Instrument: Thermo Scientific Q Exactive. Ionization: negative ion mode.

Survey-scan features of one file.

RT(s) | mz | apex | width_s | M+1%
861 | 283.028 | 3.3e5 | 6 | -
861 | 293.486 | 2.6e5 | 12 | -
861 | 179.048 | 1.5e5 | 16 | -
861 | 869.946 | 1.2e5 | 9 | -
862 | 626.943 | 9.6e5 | 17 | -
862 | 505.987 | 8.7e5 | 10 | -
862 | 439.022 | 7.6e5 | 8 | -
862 | 198.975 | 6.1e5 | 34 | -
862 | 585.040 | 5.7e5 | 7 | -
862 | 480.023 | 4.1e5 | 7 | -
862 | 265.042 | 3.9e5 | 8 | -
862 | 894.932 | 3.6e5 | 18 | -
862 | 626.041 | 3.4e5 | 10 | -
862 | 668.977 | 3.3e5 | 15 | -
862 | 976.935 | 2.9e5 | 17 | -
862 | 509.448 | 2.7e5 | 12 | 87
862 | 684.488 | 2.7e5 | 16 | -
862 | 295.004 | 2.5e5 | 7 | -
862 | 396.908 | 1.3e5 | 9 | -
862 | 586.974 | 1.2e5 | 14 | -
863 | 424.898 | 9.1e5 | 9 | -
863 | 216.928 | 8.6e5 | 13 | -
863 | 242.965 | 8.5e5 | 20 | -
863 | 402.916 | 8.3e5 | 16 | -
863 | 387.276 | 7.4e5 | 18 | -
863 | 498.955 | 7.2e5 | 16 | -
863 | 82.003 | 5.5e5 | 19 | -
863 | 276.949 | 4.9e5 | 17 | -
863 | 602.483 | 4.5e5 | 9 | -
863 | 198.917 | 4.4e5 | 6 | -
863 | 521.024 | 4.2e5 | 10 | -
863 | 562.026 | 4.1e5 | 6 | -
863 | 561.482 | 3.7e5 | 10 | -
863 | 304.939 | 3.5e5 | 9 | -
863 | 160.962 | 3.4e5 | 8 | -
863 | 614.061 | 3.3e5 | 6 | -
863 | 735.938 | 3.2e5 | 5 | -
863 | 154.928 | 3.0e5 | 9 | -
863 | 604.877 | 2.6e5 | 9 | -
863 | 98.974 | 2.5e5 | 14 | -
